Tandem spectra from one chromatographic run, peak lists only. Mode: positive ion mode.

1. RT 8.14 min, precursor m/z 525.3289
83.0851 : 44, 107.0488 : 163, 135.0838 : 47, 155.0868 : 41, 159.0794 : 46, 171.0811 : 61, 175.0759 : 96, 177.1275 : 116, 193.0898 : 48, 197.0976 : 49, 207.1236 : 62, 209.0977 : 96, 211.1131 : 81, 217.1225 : 42, 223.1136 : 62, 225.1291 : 118, 225.1638 : 41, 236.1291 : 40, 239.1435 : 56, 249.1636 : 121, 251.1473 : 157, 253.1214 : 100, 267.1748 : 153, 277.1584 : 112, 285.1829 : 45, 295.1703 : 389, 296.1737 : 86, 313.1816 : 1000, 314.1855 : 233, 331.1882 : 65, 523.3139 : 41, 525.3214 : 974

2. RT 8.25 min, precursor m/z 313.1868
95.0844 : 156, 107.0853 : 136, 109.1001 : 195, 123.0429 : 233, 123.0791 : 462, 131.0880 : 173, 135.0840 : 207, 135.1174 : 142, 145.1030 : 148, 159.0788 : 187, 163.1098 : 244, 171.0842 : 421, 173.1319 : 142, 175.0770 : 182, 181.1020 : 212, 189.1291 : 199, 191.1078 : 151, 193.1037 : 139, 195.1176 : 210, 197.1322 : 251, 199.1113 : 210, 207.1185 : 250, 211.1123 : 279, 212.1221 : 137, 217.0907 : 146, 225.1285 : 257, 226.1314 : 168, 229.1268 : 146, 235.1129 : 172, 253.1223 : 342, 255.1382 : 154, 262.1360 : 151, 267.1782 : 654, 277.1611 : 215, 295.1714 : 1000, 296.1723 : 231

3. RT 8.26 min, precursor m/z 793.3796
106.0290 : 72, 107.0491 : 272, 124.0403 : 280, 177.1292 : 1000, 178.1314 : 122, 265.1598 : 45, 293.1549 : 272, 294.1581 : 52, 295.1337 : 55, 311.1651 : 122, 335.1688 : 71, 398.1746 : 279, 399.1813 : 49, 416.1850 : 179, 434.1967 : 807, 435.1991 : 190, 458.1931 : 125, 476.2028 : 161, 477.2130 : 67, 539.2214 : 59, 557.2284 : 189, 599.2372 : 141, 600.2366 : 68, 670.3317 : 52, 733.3465 : 179, 734.3537 : 92

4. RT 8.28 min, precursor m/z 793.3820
83.0859 : 54, 106.0292 : 92, 107.0492 : 268, 124.0406 : 249, 177.1290 : 1000, 178.1315 : 124, 265.1579 : 53, 275.1436 : 47, 293.1548 : 298, 294.1616 : 48, 295.1339 : 41, 311.1646 : 118, 335.1666 : 42, 398.1772 : 204, 399.1806 : 53, 416.1881 : 206, 417.1890 : 81, 434.1974 : 902, 434.2485 : 47, 435.2018 : 244, 458.1958 : 108, 476.2071 : 199, 521.2092 : 44, 539.2154 : 58, 557.2307 : 170, 558.2310 : 71, 599.2385 : 137, 600.2407 : 64, 610.3188 : 46, 670.3416 : 88, 733.3472 : 203, 734.3557 : 78

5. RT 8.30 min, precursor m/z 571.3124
295.1719 : 97, 296.1762 : 77, 313.1826 : 154, 314.1848 : 91, 335.1640 : 156, 336.1670 : 48, 353.1742 : 1000, 354.1789 : 264, 378.1761 : 53, 379.1683 : 249

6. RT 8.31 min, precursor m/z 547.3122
267.1762 : 56, 295.1707 : 128, 313.1826 : 306, 335.1628 : 100, 353.1729 : 1000, 354.1750 : 203

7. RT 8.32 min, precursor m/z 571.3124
295.1749 : 77, 296.1769 : 84, 313.1814 : 276, 314.1836 : 105, 335.1610 : 154, 353.1732 : 1000, 354.1775 : 175, 357.1899 : 51, 358.1880 : 99, 359.1900 : 55, 378.1755 : 135, 379.1709 : 322

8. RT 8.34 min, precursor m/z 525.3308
107.0495 : 111, 139.1125 : 46, 159.0821 : 60, 171.0826 : 46, 173.0977 : 41, 175.0768 : 61, 177.1294 : 241, 193.0888 : 92, 207.1193 : 76, 209.0989 : 51, 211.1137 : 77, 225.1293 : 91, 239.1087 : 41, 239.1450 : 54, 249.1656 : 80, 251.1449 : 89, 253.1250 : 81, 267.1762 : 213, 277.1595 : 98, 285.1860 : 78, 295.1711 : 445, 296.1732 : 91, 313.1816 : 1000, 314.1846 : 213, 331.1917 : 78

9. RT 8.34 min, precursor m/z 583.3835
107.0501 : 120, 161.0630 : 54, 171.1185 : 66, 175.0785 : 68, 177.1290 : 223, 187.0762 : 51, 197.1006 : 46, 197.1338 : 69, 207.1188 : 56, 211.1166 : 119, 225.1289 : 137, 227.1074 : 158, 237.1296 : 75, 239.1116 : 52, 239.1457 : 61, 239.1801 : 134, 249.1648 : 105, 253.1274 : 124, 253.1604 : 48, 267.1767 : 671, 268.1764 : 77, 277.1608 : 256, 285.1861 : 99, 295.1718 : 1000, 296.1763 : 137, 313.1821 : 580, 314.1857 : 148, 337.1885 : 43, 355.1894 : 77, 373.2035 : 41

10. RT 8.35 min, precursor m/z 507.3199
83.0844 : 57, 107.0503 : 217, 177.1296 : 1000, 178.1322 : 120, 195.1229 : 50, 201.0947 : 45, 211.1128 : 48, 213.1301 : 55, 225.1286 : 54, 237.1311 : 65, 245.1156 : 49, 249.1674 : 55, 253.1269 : 92, 253.1585 : 53, 255.1416 : 112, 267.1753 : 278, 268.1775 : 43, 277.1611 : 142, 283.1719 : 76, 285.1877 : 125, 295.1710 : 899, 296.1758 : 181, 313.1815 : 754, 314.1844 : 154, 489.2989 : 90, 490.3011 : 51

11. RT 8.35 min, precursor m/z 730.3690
107.0501 : 275, 124.0394 : 234, 177.1291 : 1000, 178.1320 : 109, 265.1579 : 46, 275.1442 : 51, 293.1562 : 334, 294.1584 : 64, 311.1655 : 144, 335.1656 : 234, 336.1694 : 68, 353.1760 : 105, 371.1846 : 55, 416.1865 : 80, 434.1963 : 522, 435.2022 : 147, 458.1967 : 52, 476.2092 : 135, 494.2145 : 59, 670.3378 : 138, 671.3394 : 64

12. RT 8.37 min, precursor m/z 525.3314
107.0496 : 111, 139.1132 : 58, 159.0828 : 72, 171.0831 : 52, 173.0972 : 41, 175.0767 : 76, 177.0926 : 46, 177.1297 : 264, 178.1332 : 40, 193.0890 : 104, 195.1192 : 44, 197.0984 : 50, 197.1351 : 41, 199.1152 : 41, 207.1191 : 67, 209.0986 : 46, 211.1146 : 83, 223.1138 : 42, 225.1295 : 106, 237.1307 : 43, 239.1089 : 41, 239.1451 : 58, 249.1668 : 102, 251.1459 : 98, 253.1254 : 76, 267.1767 : 211, 268.1808 : 42, 277.1607 : 115, 285.1879 : 97, 295.1722 : 496, 296.1746 : 109, 313.1826 : 1000, 314.1855 : 232, 331.1923 : 73

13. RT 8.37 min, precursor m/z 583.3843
107.0493 : 87, 159.0838 : 54, 171.1194 : 61, 173.0987 : 68, 175.0779 : 58, 177.1296 : 232, 197.1016 : 53, 197.1342 : 54, 199.1173 : 48, 211.1141 : 107, 225.1309 : 146, 227.1096 : 167, 237.1298 : 61, 239.1100 : 62, 239.1468 : 58, 239.1820 : 127, 245.1195 : 44, 249.1657 : 87, 253.1244 : 97, 255.1427 : 58, 267.1764 : 749, 268.1791 : 137, 277.1609 : 165, 285.1872 : 62, 295.1712 : 1000, 296.1750 : 192, 313.1817 : 585, 314.1838 : 117, 337.1806 : 41, 355.1913 : 69

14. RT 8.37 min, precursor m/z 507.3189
83.0854 : 41, 107.0499 : 259, 177.1294 : 1000, 178.1325 : 120, 201.0954 : 49, 211.1132 : 60, 225.1306 : 97, 227.1440 : 46, 235.1121 : 43, 237.1299 : 63, 245.1213 : 51, 249.1662 : 53, 253.1241 : 99, 253.1610 : 48, 255.1414 : 136, 267.1771 : 333, 268.1814 : 54, 271.1363 : 41, 277.1608 : 156, 283.1703 : 68, 285.1865 : 129, 295.1714 : 909, 296.1734 : 206, 313.1820 : 874, 314.1853 : 165, 489.2988 : 140, 490.3014 : 96, 507.3139 : 97

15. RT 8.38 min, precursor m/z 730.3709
83.0856 : 42, 107.0496 : 298, 124.0401 : 207, 177.1296 : 1000, 178.1316 : 122, 265.1618 : 50, 275.1455 : 60, 293.1547 : 366, 294.1592 : 65, 311.1663 : 148, 312.1709 : 44, 335.1651 : 267, 336.1660 : 55, 353.1764 : 86, 371.1850 : 49, 416.1871 : 54, 434.1971 : 601, 435.1993 : 143, 476.2049 : 109, 494.2160 : 62, 670.3359 : 163, 671.3434 : 70

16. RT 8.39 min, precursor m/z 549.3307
107.0499 : 82, 107.0859 : 66, 131.0504 : 115, 135.0828 : 54, 145.0673 : 48, 159.0817 : 94, 171.0826 : 56, 175.0764 : 65, 177.0935 : 46, 177.1316 : 52, 193.0890 : 67, 195.1185 : 45, 197.0981 : 47, 199.1133 : 52, 201.1279 : 93, 207.1177 : 68, 209.0974 : 45, 211.1138 : 104, 225.1293 : 111, 239.1104 : 45, 249.1649 : 68, 251.1449 : 85, 253.1239 : 105, 267.1765 : 188, 277.1592 : 108, 285.1858 : 94, 295.1708 : 484, 296.1732 : 91, 313.1813 : 1000, 314.1838 : 227, 331.1921 : 61, 335.1625 : 109, 353.1739 : 741, 354.1775 : 207, 355.1795 : 45, 547.3019 : 681

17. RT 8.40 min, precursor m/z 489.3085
107.0492 : 222, 177.1298 : 1000, 178.1331 : 166, 183.0690 : 44, 295.1703 : 110, 471.2875 : 46

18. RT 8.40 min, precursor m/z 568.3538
105.0695 : 55, 107.0512 : 49, 133.1020 : 43, 161.0613 : 48, 175.1134 : 44, 177.1296 : 113, 179.0887 : 70, 207.1208 : 84, 225.1259 : 86, 235.1355 : 41, 239.1818 : 128, 249.1665 : 74, 251.1472 : 53, 253.1233 : 112, 267.1774 : 300, 268.1836 : 53, 277.1619 : 137, 295.1709 : 892, 296.1729 : 171, 313.1805 : 406, 314.1827 : 61, 329.1937 : 74, 339.1777 : 135, 353.1725 : 55, 356.1917 : 217, 357.1881 : 1000, 358.1905 : 214, 359.1881 : 89, 550.3221 : 57, 551.3174 : 220, 552.3194 : 80

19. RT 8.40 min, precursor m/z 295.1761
123.0821 : 190, 145.1014 : 299, 161.0959 : 210, 165.0706 : 146, 171.0810 : 377, 171.1184 : 222, 181.0993 : 178, 183.1149 : 246, 197.1012 : 358, 197.1336 : 230, 199.0825 : 255, 199.1177 : 261, 207.1189 : 325, 209.1338 : 262, 211.1137 : 659, 211.1523 : 230, 217.1100 : 152, 222.1470 : 153, 224.1169 : 169, 225.0980 : 162, 225.1281 : 313, 235.1173 : 204, 237.1272 : 386, 239.1073 : 486, 239.1409 : 170, 239.1801 : 174, 240.1206 : 179, 249.1628 : 511, 251.1431 : 156, 252.1530 : 156, 253.1257 : 766, 259.1458 : 269, 267.1761 : 1000, 268.1787 : 230, 277.1599 : 915, 278.1650 : 318

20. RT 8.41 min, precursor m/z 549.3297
107.0494 : 65, 107.0865 : 49, 121.0656 : 47, 131.0508 : 116, 135.0801 : 46, 159.0827 : 91, 171.0827 : 59, 175.0782 : 49, 193.0911 : 61, 197.1351 : 44, 201.1293 : 81, 207.1176 : 64, 211.1134 : 72, 225.1280 : 70, 237.1291 : 43, 239.1448 : 50, 249.1666 : 81, 251.1453 : 62, 253.1234 : 58, 267.1752 : 180, 268.1801 : 48, 277.1613 : 119, 285.1870 : 83, 295.1706 : 387, 296.1730 : 83, 313.1815 : 1000, 314.1844 : 205, 331.1947 : 61, 335.1606 : 77, 353.1745 : 488, 354.1770 : 168, 547.3031 : 530

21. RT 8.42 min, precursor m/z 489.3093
83.0844 : 57, 107.0497 : 239, 177.1291 : 1000, 178.1321 : 138, 295.1710 : 110

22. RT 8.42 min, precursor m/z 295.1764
157.1018 : 211, 159.0809 : 233, 159.1112 : 175, 173.0959 : 173, 181.1008 : 232, 183.1167 : 149, 187.1135 : 153, 193.1022 : 115, 195.1183 : 202, 196.0920 : 120, 197.0972 : 155, 199.1156 : 255, 207.1265 : 169, 208.1216 : 153, 209.0958 : 206, 211.1116 : 213, 224.1190 : 106, 225.1312 : 206, 226.0952 : 129, 226.1367 : 107, 227.1039 : 115, 234.1464 : 150, 235.1115 : 211, 237.1292 : 168, 239.1113 : 192, 239.1437 : 155, 239.1786 : 140, 249.1653 : 484, 252.1108 : 134, 253.1220 : 301, 253.1622 : 233, 267.1744 : 1000, 268.1824 : 122, 277.1602 : 615, 278.1674 : 133, 280.1448 : 134

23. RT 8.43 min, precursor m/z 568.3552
107.0495 : 53, 143.0856 : 43, 147.1192 : 50, 159.0846 : 42, 169.1069 : 48, 175.1124 : 43, 177.1278 : 125, 179.0891 : 110, 197.1321 : 74, 207.1232 : 47, 209.1319 : 46, 225.1300 : 107, 235.1142 : 45, 239.1814 : 117, 249.1669 : 82, 253.1211 : 114, 267.1751 : 351, 268.1802 : 96, 277.1590 : 111, 295.1705 : 821, 296.1732 : 221, 313.1813 : 471, 314.1859 : 113, 329.1939 : 123, 339.1779 : 148, 340.1793 : 55, 353.1735 : 67, 356.1923 : 218, 357.1879 : 1000, 358.1908 : 230, 359.1904 : 83, 550.3254 : 68, 551.3175 : 209, 552.3171 : 59

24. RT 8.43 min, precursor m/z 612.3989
88.0759 : 944, 89.0808 : 86, 177.1256 : 54, 253.1195 : 64, 267.1812 : 67, 295.1687 : 160, 313.1809 : 1000, 314.1848 : 175, 547.3096 : 64

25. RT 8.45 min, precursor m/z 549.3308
131.0504 : 74, 159.0815 : 60, 175.0771 : 51, 193.0887 : 69, 201.1293 : 87, 207.1190 : 43, 211.1132 : 52, 225.1290 : 66, 249.1666 : 59, 251.1452 : 55, 253.1225 : 57, 267.1762 : 171, 277.1597 : 100, 285.1859 : 67, 295.1710 : 468, 296.1751 : 100, 313.1822 : 1000, 314.1848 : 196, 331.1922 : 63, 353.1728 : 285, 354.1768 : 87, 547.3035 : 673

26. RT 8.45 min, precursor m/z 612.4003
88.0759 : 803, 267.1747 : 51, 277.1588 : 47, 285.1908 : 41, 295.1669 : 155, 296.1721 : 57, 313.1820 : 1000, 314.1836 : 175, 353.1711 : 54, 547.3119 : 55

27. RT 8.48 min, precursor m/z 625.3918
93.0705 : 42, 102.0914 : 1000, 107.0482 : 61, 124.0442 : 180, 145.1046 : 80, 183.1196 : 43, 191.1796 : 41, 201.0926 : 53, 213.1624 : 46, 225.0991 : 57, 249.1903 : 52, 254.1286 : 84, 265.1642 : 59, 267.1779 : 168, 277.1594 : 198, 278.1560 : 105, 293.1464 : 46, 295.1696 : 460, 295.2111 : 53, 296.1740 : 165, 311.1606 : 61, 313.1784 : 584, 314.1850 : 260, 315.1831 : 76, 337.1825 : 167, 339.1971 : 93, 384.2303 : 65, 625.3884 : 55

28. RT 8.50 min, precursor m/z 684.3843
83.0852 : 40, 107.0491 : 282, 177.1292 : 1000, 178.1334 : 114, 253.1198 : 48, 265.1600 : 93, 275.1447 : 79, 281.1565 : 48, 283.1679 : 69, 293.1526 : 691, 294.1592 : 141, 295.1348 : 75, 311.1651 : 696, 312.1697 : 157, 335.1645 : 632, 336.1684 : 111, 353.1726 : 372, 354.1786 : 80, 371.1852 : 709, 372.1905 : 152, 395.1840 : 71, 413.1940 : 158, 414.1977 : 40, 547.3074 : 83

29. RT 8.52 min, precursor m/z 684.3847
107.0488 : 208, 177.1288 : 1000, 178.1320 : 104, 265.1601 : 79, 275.1414 : 76, 281.1509 : 52, 283.1711 : 75, 293.1545 : 702, 294.1600 : 95, 295.1357 : 73, 311.1647 : 738, 312.1700 : 122, 335.1653 : 489, 336.1650 : 74, 353.1762 : 349, 354.1812 : 69, 371.1849 : 626, 372.1845 : 158, 395.1867 : 127, 413.1958 : 157, 547.3072 : 52, 589.3172 : 43

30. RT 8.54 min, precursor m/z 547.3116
175.1351 : 53, 204.1537 : 43, 295.1702 : 55, 313.1809 : 196, 314.1869 : 40, 335.1620 : 74, 353.1722 : 1000, 354.1767 : 223

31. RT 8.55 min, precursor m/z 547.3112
108.0870 : 41, 175.1324 : 68, 295.1647 : 47, 313.1784 : 175, 335.1619 : 103, 353.1726 : 1000, 354.1765 : 165

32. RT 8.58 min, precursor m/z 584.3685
107.0491 : 102, 161.0964 : 42, 171.1207 : 83, 175.0757 : 100, 177.1283 : 277, 183.1182 : 58, 197.1334 : 53, 199.1127 : 46, 207.1167 : 45, 211.1149 : 98, 213.0928 : 52, 225.1299 : 154, 227.1069 : 191, 237.1272 : 47, 239.1092 : 84, 239.1458 : 48, 239.1806 : 147, 249.1660 : 100, 253.1246 : 110, 255.1381 : 49, 267.1752 : 760, 268.1783 : 177, 277.1601 : 184, 285.1849 : 45, 295.1699 : 1000, 296.1725 : 215, 313.1810 : 559, 314.1854 : 134, 355.1901 : 64

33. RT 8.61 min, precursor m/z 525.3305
107.0492 : 92, 159.0812 : 53, 171.0827 : 41, 175.0771 : 45, 177.1290 : 181, 193.0891 : 55, 197.0973 : 44, 197.1349 : 42, 207.1181 : 68, 211.1121 : 57, 225.1290 : 76, 249.1653 : 69, 251.1434 : 64, 253.1228 : 46, 267.1746 : 138, 277.1585 : 83, 285.1856 : 68, 295.1700 : 351, 296.1741 : 68, 313.1807 : 1000, 314.1835 : 222, 331.1911 : 65

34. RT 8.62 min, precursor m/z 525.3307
107.0491 : 71, 159.0811 : 51, 175.0768 : 50, 177.1286 : 178, 193.0879 : 65, 207.1189 : 59, 211.1131 : 60, 225.1291 : 75, 239.1450 : 43, 249.1644 : 64, 251.1445 : 74, 253.1229 : 60, 267.1750 : 142, 277.1590 : 88, 285.1862 : 69, 295.1703 : 361, 296.1728 : 93, 313.1809 : 1000, 314.1837 : 223, 331.1910 : 70

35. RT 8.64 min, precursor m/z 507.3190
83.0838 : 57, 107.0488 : 280, 123.0798 : 56, 173.0956 : 46, 177.1284 : 1000, 178.1318 : 115, 209.1332 : 49, 211.1123 : 54, 213.1288 : 44, 225.1296 : 86, 227.1407 : 43, 237.1283 : 134, 239.1081 : 66, 245.1186 : 60, 249.1646 : 70, 253.1225 : 98, 255.1388 : 110, 267.1740 : 272, 268.1788 : 51, 271.1313 : 50, 277.1600 : 140, 283.1708 : 116, 285.1849 : 156, 295.1696 : 933, 296.1725 : 217, 313.1804 : 882, 314.1823 : 189, 489.2982 : 114, 490.2993 : 41

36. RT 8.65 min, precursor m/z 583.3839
107.0477 : 165, 121.0981 : 64, 133.0661 : 48, 171.1179 : 66, 173.0983 : 150, 175.0764 : 44, 175.1152 : 66, 177.1286 : 233, 185.0980 : 57, 187.1121 : 62, 201.0934 : 45, 209.0928 : 60, 209.1389 : 49, 211.1144 : 89, 223.1151 : 64, 225.1268 : 86, 227.1074 : 106, 227.1424 : 44, 237.1289 : 80, 239.1087 : 49, 239.1445 : 60, 239.1803 : 136, 249.1632 : 133, 253.1209 : 144, 267.1777 : 456, 268.1807 : 52, 271.1323 : 46, 277.1579 : 180, 285.1823 : 65, 295.1707 : 1000, 296.1731 : 123, 313.1811 : 498, 314.1807 : 121, 337.1798 : 86, 355.1933 : 103, 373.2073 : 140

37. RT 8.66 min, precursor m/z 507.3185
83.0845 : 56, 107.0490 : 255, 123.0813 : 49, 171.1182 : 41, 173.0975 : 52, 177.1285 : 892, 178.1311 : 102, 195.1349 : 44, 207.1169 : 44, 209.1336 : 48, 211.1101 : 52, 225.1285 : 82, 227.1063 : 43, 227.1451 : 41, 237.1287 : 92, 239.1086 : 54, 239.1823 : 47, 245.1198 : 56, 249.1656 : 43, 253.1234 : 108, 255.1393 : 141, 267.1754 : 306, 271.1329 : 42, 277.1599 : 151, 283.1693 : 87, 285.1848 : 140, 295.1699 : 1000, 296.1726 : 196, 313.1805 : 836, 314.1821 : 201, 489.2971 : 129

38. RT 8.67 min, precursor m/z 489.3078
83.0846 : 46, 107.0495 : 229, 177.1288 : 1000, 178.1313 : 142, 295.1685 : 103, 471.2893 : 55

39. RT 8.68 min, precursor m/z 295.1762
133.1050 : 190, 159.0846 : 240, 169.0996 : 169, 171.0795 : 236, 171.1190 : 381, 173.0956 : 250, 173.1309 : 188, 183.0862 : 161, 185.0986 : 207, 187.1203 : 197, 194.1087 : 157, 195.1171 : 184, 197.1340 : 205, 199.1181 : 378, 199.1280 : 284, 201.0838 : 179, 207.1201 : 241, 209.0969 : 264, 211.0788 : 220, 211.1123 : 577, 221.1303 : 360, 223.1093 : 184, 225.1299 : 516, 227.1087 : 174, 235.1135 : 217, 237.1299 : 511, 238.1340 : 157, 239.1049 : 403, 239.1805 : 172, 249.1611 : 257, 253.1215 : 547, 262.1310 : 188, 267.1770 : 1000, 268.1826 : 306, 277.1606 : 517, 278.1656 : 166

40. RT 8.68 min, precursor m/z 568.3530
105.0704 : 44, 133.1011 : 42, 175.1138 : 48, 177.1284 : 101, 179.0885 : 69, 207.1231 : 69, 209.1323 : 44, 211.1123 : 43, 225.1296 : 92, 239.1799 : 89, 249.1658 : 76, 251.1431 : 60, 253.1218 : 116, 266.1370 : 49, 267.1760 : 351, 268.1770 : 89, 277.1584 : 113, 295.1691 : 766, 296.1733 : 143, 313.1796 : 404, 314.1841 : 77, 329.1920 : 84, 339.1800 : 113, 356.1916 : 225, 357.1875 : 1000, 358.1897 : 180, 359.1869 : 70, 550.3184 : 63, 551.3159 : 247, 552.3202 : 58

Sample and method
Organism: Euphorbia amygdaloides
MS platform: Maxis II q-TOF
Preparation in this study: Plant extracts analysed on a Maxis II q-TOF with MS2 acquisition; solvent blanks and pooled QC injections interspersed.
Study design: Untargeted LC-MS/MS profiling of various Euphorbia species and plant parts (stems, trunks, pools) with QC and solvent blank runs. The design compares species, with no intervention.
Run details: material: stem
Study: Various plant parts
